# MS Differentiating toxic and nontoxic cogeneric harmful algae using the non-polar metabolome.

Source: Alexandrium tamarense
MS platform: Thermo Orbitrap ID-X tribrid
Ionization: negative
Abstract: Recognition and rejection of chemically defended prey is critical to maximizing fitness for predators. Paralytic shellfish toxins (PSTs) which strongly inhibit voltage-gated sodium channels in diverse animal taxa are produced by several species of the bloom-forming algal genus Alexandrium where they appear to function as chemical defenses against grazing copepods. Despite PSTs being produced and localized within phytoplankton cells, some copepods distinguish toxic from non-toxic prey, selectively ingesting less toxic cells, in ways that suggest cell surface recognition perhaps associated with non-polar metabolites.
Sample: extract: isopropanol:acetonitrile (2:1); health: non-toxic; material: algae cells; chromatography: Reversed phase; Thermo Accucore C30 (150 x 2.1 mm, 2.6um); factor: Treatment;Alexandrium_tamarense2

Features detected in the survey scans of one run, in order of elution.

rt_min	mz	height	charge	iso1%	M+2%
6.32	1101.468	1.8e5	1	61	-
6.32	801.625	1.5e5	1	59	-
6.32	1071.473	1.5e5	1	92	-
6.33	992.487	3.1e5	1	45	-
6.33	791.616	2.1e5	1	36	-
6.33	797.630	1.8e5	1	62	-
6.33	783.559	1.7e5	1	51	-
6.33	703.507	1.5e5	1	57	36
6.33	943.688	1.5e5	-	-	-
6.33	1043.720	1.2e5	-	-	-
6.33	967.689	1.1e5	1	61	-
6.34	756.547	6.5e5	-	-	-
6.34	993.704	3.2e5	1	54	-
6.34	713.536	2.6e5	1	49	22
6.34	509.459	2.6e5	1	34	-
6.34	1410.069	1.4e5	1	88	42
6.34	749.703	1.2e5	-	-	-
6.35	824.534	1.9e5	-	-	-
6.35	1037.731	1.7e5	1	85	-
6.36	731.528	2.8e5	1	37	-
6.36	391.001	1.7e5	-	-	-
6.36	828.517	1.4e5	-	-	-
6.36	815.641	1.3e5	-	-	-
6.36	605.551	1.2e5	-	-	-
6.36	1123.714	1.1e5	1	88	-
6.37	813.598	1.5e5	1	50	-
6.37	1069.757	1.4e5	1	75	-
6.37	851.641	2.1e5	1	79	-
6.37	931.500	1.8e5	1	85	55
6.37	1017.773	1.1e5	1	86	-
6.38	1281.831	5.9e5	1	67	29
6.38	818.592	4.6e5	1	55	-
6.38	1147.747	3.7e5	1	81	34
6.39	1348.765	1.6e5	-	-	-
6.40	1034.440	1.9e5	-	-	-
6.40	1028.560	1.5e5	1	81	-
6.40	987.671	1.2e5	-	-	-
6.41	1125.549	5.6e5	1	85	43
6.41	1001.543	4.1e5	1	71	43
6.41	1071.715	2.4e5	1	58	-
6.41	1114.815	1.6e5	1	49	-
6.41	1741.207	1.4e5	-	-	-
6.41	1108.817	1.1e5	-	-	-
6.42	815.626	5.4e5	1	58	-
6.42	1254.792	1.5e5	1	102	-
6.42	172.830	1.4e5	-	-	-
6.43	1031.439	2.6e5	1	70	97
6.43	1141.686	2.4e5	1	77	-
6.43	170.833	2.3e5	-	-	-
6.43	1094.801	1.5e5	1	66	-
6.43	168.836	1.5e5	-	-	-
6.43	1336.763	1.1e5	-	-	-
6.44	833.652	5.8e5	1	59	18
6.44	1210.005	5.5e5	1	64	32
6.44	725.499	5.0e5	1	52	-
6.44	987.715	2.0e5	1	75	-
6.44	1580.080	2.0e5	1	101	61
6.44	1013.731	1.3e5	-	-	-
6.44	1362.966	1.3e5	-	-	-
6.45	1035.672	1.1e5	-	-	-
6.46	613.504	4.6e5	1	47	-
6.46	722.594	4.5e5	1	56	15
6.46	1236.021	4.0e5	1	87	33
6.46	1407.878	3.9e5	1	82	38
6.46	719.532	3.5e5	1	37	-
6.46	1307.846	1.8e5	1	118	-
6.46	1149.539	1.6e5	-	-	-
6.46	1606.093	1.5e5	1	127	-
6.46	567.499	1.4e5	-	-	-
6.46	1027.665	1.2e5	-	-	-
6.46	939.694	1.2e5	-	-	-
6.46	997.679	1.1e5	-	-	-
6.47	1456.915	5.5e5	1	46	-
6.47	973.678	4.6e5	-	-	-
6.47	1262.020	4.4e5	1	46	-
6.47	1002.509	4.1e5	1	59	50
6.47	947.662	3.2e5	1	79	-
6.47	1044.600	2.8e5	1	86	-
6.47	1048.718	2.7e5	1	95	78
6.47	1047.715	2.5e5	-	-	-
6.47	973.666	2.2e5	1	63	-
6.47	823.646	2.2e5	1	56	-
6.47	173.435	2.1e5	-	-	-
6.47	629.491	2.1e5	1	47	-
6.47	1150.543	2.1e5	1	104	72
6.47	1520.105	2.0e5	1	128	78
6.47	849.661	1.7e5	1	80	-
6.47	1208.028	1.7e5	1	84	-
6.47	975.682	1.6e5	1	37	-
6.47	867.672	1.4e5	-	-	-
6.47	300.992	1.3e5	-	-	-
6.47	385.010	1.3e5	-	-	-
6.47	1012.718	1.3e5	-	-	-
6.47	1170.923	1.2e5	-	-	-
6.47	1025.585	1.2e5	1	62	-
6.47	843.672	1.2e5	1	73	-
6.47	819.672	1.2e5	-	-	-
6.47	583.038	1.2e5	-	-	-
6.47	941.673	1.2e5	-	-	-
6.47	180.973	1.1e5	-	-	-
6.48	1455.912	3.7e5	-	-	-
6.48	945.704	2.5e5	1	52	-
6.48	919.688	2.2e5	1	47	-
6.48	174.956	1.9e5	-	-	-
6.48	1014.734	1.5e5	-	-	-
6.48	745.708	1.4e5	-	-	-
6.48	924.665	1.4e5	-	-	-
6.48	647.634	1.3e5	-	-	-
6.48	991.689	1.1e5	-	-	-
6.49	869.688	3.8e5	1	71	17
6.49	751.515	3.3e5	1	61	-
6.49	743.677	2.7e5	1	46	-
6.49	745.599	2.0e5	1	54	-
6.49	713.528	1.6e5	-	-	-
6.49	543.504	1.4e5	-	-	-
6.49	944.692	1.4e5	-	-	-
6.49	1003.713	1.3e5	-	-	-
6.49	917.673	1.1e5	-	-	-
6.49	1149.729	1.1e5	1	68	-
6.49	986.703	1.1e5	-	-	-
6.49	1044.724	1.1e5	1	93	-
6.49	1001.506	4.6e5	-	-	-
6.49	949.678	4.6e5	1	76	-
6.49	1234.044	3.9e5	1	77	-
6.49	1262.037	3.4e5	1	92	44
6.49	248.961	2.9e5	-	-	-
6.49	755.539	2.3e5	1	58	37
6.49	927.699	1.6e5	-	-	-
6.49	959.684	1.2e5	-	-	-
6.49	294.179	1.1e5	-	-	-
6.50	705.677	4.6e5	1	61	16
6.50	825.641	4.5e5	1	59	-
6.50	1288.035	3.3e5	1	80	46
6.50	851.677	2.4e5	-	-	-
6.50	923.662	2.0e5	-	-	-
6.50	808.578	1.7e5	-	-	-
6.50	1028.605	1.7e5	1	77	-
6.50	970.708	1.6e5	1	72	-
6.50	895.704	1.4e5	-	-	-
6.50	723.578	1.3e5	-	-	-
6.50	929.651	1.2e5	-	-	-
6.50	1062.065	1.2e5	1	54	-
6.50	996.724	1.2e5	1	80	-
6.51	809.575	5.2e5	1	47	-
6.51	877.608	4.8e5	1	42	-
6.51	974.682	2.8e5	1	34	-
6.51	665.536	2.7e5	-	-	-
6.51	921.704	2.3e5	1	54	-
6.51	1013.686	1.8e5	1	68	-
6.51	481.463	1.4e5	-	-	-
6.51	596.562	1.3e5	-	-	-
6.51	609.557	1.2e5	-	-	-
6.51	985.699	1.2e5	-	-	-
6.51	1041.704	1.1e5	1	98	-
6.52	1085.644	5.7e5	1	69	29
6.52	801.662	5.6e5	1	61	21
6.52	951.709	5.6e5	1	69	30
6.52	799.646	4.3e5	1	56	-
6.52	1039.602	3.5e5	1	102	34
6.52	708.547	3.4e5	-	-	-
6.52	943.688	2.7e5	-	-	-
6.52	994.708	1.8e5	1	89	-
6.52	967.689	1.7e5	1	69	-
6.52	955.545	1.6e5	-	-	-
6.52	937.699	1.5e5	1	62	-
6.52	721.599	1.4e5	-	-	-
6.52	1001.710	1.3e5	1	61	-
6.52	1010.703	1.3e5	-	-	-
6.52	893.673	1.2e5	-	-	-
6.52	689.536	1.2e5	-	-	-
6.52	619.567	1.1e5	-	-	-
6.52	1309.859	1.1e5	-	-	-
6.53	926.697	6.0e5	1	13	-
6.53	791.583	5.6e5	1	53	-
6.53	825.662	4.9e5	1	60	24
6.53	961.638	4.5e5	1	56	34
6.53	911.699	3.2e5	1	53	-
6.53	969.704	2.6e5	-	-	-
6.53	907.602	2.5e5	1	72	-
6.53	1084.729	2.3e5	1	75	31
6.53	947.720	2.3e5	1	66	-
6.53	955.725	1.9e5	-	-	-
6.53	1089.482	1.8e5	1	69	63
6.53	715.573	1.6e5	1	53	-
6.53	829.620	1.6e5	1	59	-
6.53	1063.702	1.3e5	1	56	-
6.53	960.641	1.3e5	-	-	-
6.53	549.527	1.3e5	-	-	-
6.53	563.540	1.2e5	-	-	-
6.53	761.594	1.1e5	-	-	-
6.53	551.542	1.1e5	-	-	-
6.53	226.995	1.1e5	-	-	-
6.53	1205.428	1.1e5	-	-	-
6.54	733.543	4.0e5	1	45	-
6.54	835.590	2.7e5	1	69	-
6.54	963.715	2.1e5	1	42	-
6.54	1099.714	1.6e5	-	-	-
6.54	579.535	1.2e5	-	-	-
6.54	1046.631	1.2e5	-	-	-
6.54	732.547	1.2e5	-	-	-
6.54	769.580	1.1e5	-	-	-
6.55	293.176	4.7e5	-	-	-
6.55	1005.741	1.5e5	-	-	-
6.55	1349.819	1.3e5	1	83	-
6.55	419.032	1.2e5	-	-	-
6.55	1256.799	1.1e5	-	-	-
6.56	345.104	4.1e5	-	-	-
6.56	1395.349	3.2e5	1	115	-
6.56	719.532	3.0e5	-	-	-
6.56	667.879	3.0e5	2	84	-
6.56	876.380	2.8e5	1	41	-
6.56	1006.744	1.6e5	1	30	-
6.56	757.693	1.6e5	-	-	-
6.56	733.708	1.2e5	-	-	-
6.56	777.734	1.2e5	-	-	-
6.56	803.750	1.2e5	-	-	-
6.56	273.017	1.1e5	-	-	-
6.57	1358.748	4.5e5	1	65	33
6.57	605.551	2.6e5	1	56	-
6.58	299.099	6.1e5	1	10	-
6.58	961.715	1.4e5	1	70	-
6.58	847.631	1.3e5	1	51	-
6.58	1423.871	1.3e5	1	75	-
6.59	710.594	3.2e5	-	-	-
6.59	405.071	1.1e5	-	-	-
6.61	1123.747	2.8e5	1	75	-
6.61	1071.715	2.5e5	1	64	-
6.61	997.699	2.4e5	1	66	-
6.61	719.692	1.6e5	-	-	-
6.61	1324.766	1.5e5	1	75	-
6.61	1360.883	1.5e5	1	57	-
6.61	827.678	1.3e5	-	-	-
6.61	1205.896	1.2e5	1	117	-
6.62	1052.492	2.8e5	1	84	44
6.62	737.594	2.8e5	1	61	-
6.62	845.688	2.0e5	1	51	-
6.62	159.975	1.7e5	-	-	-
6.62	1063.449	1.6e5	1	72	-
6.62	771.651	1.5e5	-	-	-
6.62	1025.587	1.4e5	1	73	-
6.62	1061.450	1.3e5	-	-	-
6.62	601.029	1.1e5	-	-	-
6.63	999.694	3.7e5	1	64	-
6.63	1053.618	3.5e5	1	74	33
6.63	763.609	3.3e5	1	47	-
6.63	170.833	3.1e5	-	-	-
6.63	172.830	2.6e5	-	-	-
6.63	927.697	2.1e5	1	74	-
6.63	1043.789	1.8e5	1	56	-
6.63	859.667	1.7e5	1	46	-
6.63	1085.644	1.6e5	-	-	-
6.63	172.832	1.3e5	-	-	-
6.63	897.539	1.2e5	1	61	-
6.63	925.678	1.1e5	-	-	-
6.63	761.594	1.1e5	-	-	-
6.63	685.562	1.1e5	-	-	-
6.64	953.713	3.6e5	1	53	19
6.64	1372.763	3.2e5	1	103	42
6.64	1005.597	2.9e5	1	90	-
6.64	674.886	2.8e5	2	77	-
6.64	168.836	2.5e5	-	-	-
6.64	695.547	2.4e5	1	61	-
6.64	1169.919	2.3e5	1	66	-
6.64	1033.724	1.3e5	-	-	-
6.64	174.829	1.1e5	-	-	-
6.65	1011.608	4.3e5	1	75	-
6.65	851.677	3.4e5	1	58	-
6.65	1149.763	2.4e5	1	93	37
6.65	777.662	2.2e5	1	42	-
6.65	898.691	1.8e5	1	55	-
6.65	1437.887	1.5e5	1	65	-
6.66	1125.762	5.6e5	1	63	27
6.66	1073.731	4.7e5	1	72	-
6.67	1079.715	2.4e5	1	35	-
6.67	1031.789	1.4e5	1	79	-
6.67	195.811	1.3e5	-	-	-
6.67	924.707	1.2e5	1	87	-
6.69	799.646	5.9e5	1	56	16
6.69	989.731	2.2e5	1	87	-
6.69	1410.898	2.1e5	-	-	-
6.69	877.693	1.5e5	-	-	-
6.69	1039.702	1.2e5	1	86	-
6.69	737.573	1.1e5	-	-	-
6.70	1039.746	4.0e5	1	57	-
6.70	1469.367	3.4e5	1	125	94
6.70	971.720	2.4e5	1	67	-
6.70	231.932	2.0e5	-	-	-
6.70	1066.766	1.2e5	-	-	-
6.70	903.709	1.1e5	1	60	-
6.71	1483.944	4.2e5	1	78	47
6.71	1359.879	3.9e5	1	83	-
6.72	1988.439	1.3e5	1	72	-
6.73	946.692	3.7e5	1	64	26
6.73	724.610	2.3e5	1	53	-
6.73	551.034	1.1e5	-	-	-
6.73	1045.804	5.6e5	1	71	23
6.73	1270.824	4.9e5	1	66	25
6.73	1021.736	4.3e5	1	63	-
6.73	705.576	2.5e5	1	43	-
6.73	975.694	2.2e5	1	90	-
6.73	897.690	1.1e5	-	-	-
6.73	1047.751	1.1e5	1	87	-
6.73	1013.686	1.1e5	-	-	-
6.75	1001.697	4.9e5	1	57	-
6.75	856.689	3.5e5	1	39	-
6.75	1003.713	3.2e5	-	-	-
6.75	1104.748	2.1e5	1	41	-
6.75	903.636	2.0e5	1	69	-
6.75	1029.537	1.7e5	1	75	-
6.76	901.549	2.9e5	1	61	26
6.76	997.736	1.7e5	1	56	-
6.76	1005.681	1.7e5	1	48	-
6.76	527.448	1.6e5	-	-	-
6.76	912.707	1.1e5	1	71	-
6.77	720.371	2.6e5	1	38	-
6.77	1071.821	1.7e5	1	72	-
6.77	1102.766	1.6e5	1	39	-
6.77	1245.826	1.2e5	1	74	-
6.77	829.684	1.1e5	-	-	-
6.78	861.683	4.0e5	1	55	-
6.78	1544.386	2.7e5	1	125	88
6.78	785.575	2.3e5	1	64	-
6.78	927.694	1.7e5	1	53	-
6.78	1091.480	1.5e5	-	-	-
6.78	939.715	1.1e5	1	95	-
6.79	1543.386	1.7e5	-	-	-
6.79	1055.697	1.7e5	1	106	-
6.79	741.568	1.2e5	-	-	-
6.80	1001.710	3.2e5	1	75	-
6.80	905.640	2.8e5	1	45	-
6.80	1281.832	2.6e5	1	80	31
6.80	1309.863	2.6e5	1	95	40
6.80	1033.724	1.9e5	1	72	-
6.80	803.605	1.1e5	1	58	-
6.81	958.737	1.6e5	-	-	-
6.82	1193.750	4.1e5	1	78	43
6.83	855.709	2.4e5	1	57	-
6.83	965.730	2.0e5	1	54	-
6.83	955.740	1.7e5	1	59	-
6.83	643.532	1.5e5	-	-	-
6.83	689.682	1.4e5	1	70	-
6.83	495.479	1.3e5	-	-	-
6.83	607.603	1.0e5	-	-	-
6.84	293.176	4.2e5	1	23	-
6.84	1005.756	3.2e5	1	74	13
6.84	921.704	2.4e5	1	49	-
6.84	641.536	2.3e5	-	-	-
6.84	991.746	2.2e5	1	69	-
6.84	1003.725	2.0e5	-	-	-
6.84	701.549	1.9e5	1	39	-
6.84	957.683	1.7e5	1	83	-
6.84	1093.719	1.6e5	1	53	-
6.84	523.511	1.6e5	-	-	-
6.84	815.575	1.5e5	-	-	-
6.84	738.626	1.4e5	1	32	-
6.84	173.435	1.4e5	-	-	-
6.84	577.556	1.2e5	-	-	-
6.84	467.448	1.2e5	-	-	-
6.84	607.567	1.1e5	1	60	67
6.85	1011.571	6.4e5	1	62	-
6.85	717.713	5.8e5	1	48	-
6.85	947.720	2.0e5	1	50	-
6.85	805.656	1.9e5	1	48	-
6.85	845.797	1.4e5	1	55	-
6.85	1056.773	1.2e5	1	71	-
6.85	1266.067	1.1e5	-	-	-
6.85	711.559	3.4e5	1	56	-
6.85	231.932	2.8e5	-	-	-
6.85	481.463	1.7e5	1	40	-
6.85	509.495	1.4e5	-	-	-
6.85	789.771	1.2e5	1	56	-
6.85	787.755	1.2e5	1	64	-
6.85	1418.937	1.2e5	-	-	-
6.86	1171.732	5.2e5	1	53	24
6.86	747.724	4.4e5	1	52	-
6.86	607.578	2.9e5	1	46	-
6.86	1183.768	2.8e5	1	83	43
6.86	1196.842	2.4e5	1	62	37
6.86	1617.404	2.1e5	1	122	-
6.86	914.731	1.6e5	-	-	-
6.86	999.751	1.4e5	-	-	-
6.86	955.666	1.4e5	-	-	-
6.86	775.755	1.4e5	-	-	-
6.86	1057.712	1.1e5	1	71	-
6.86	981.681	1.1e5	-	-	-
6.87	1335.878	3.1e5	1	53	35
6.87	1177.794	2.5e5	1	97	48
6.87	973.736	1.1e5	1	67	-
6.88	879.709	6.1e5	-	-	-
6.88	1127.777	4.6e5	-	-	-
6.88	881.716	1.2e5	-	-	-
6.88	1092.483	1.2e5	-	-	-
6.89	1222.857	4.7e5	1	72	32
6.89	926.723	2.4e5	1	72	28
6.89	1089.482	1.4e5	1	103	-
6.89	1106.790	1.1e5	1	109	-
6.90	1077.762	4.0e5	1	75	23
6.90	905.725	3.7e5	1	68	22
6.90	1029.731	3.1e5	1	35	-
6.90	805.693	2.9e5	1	37	-
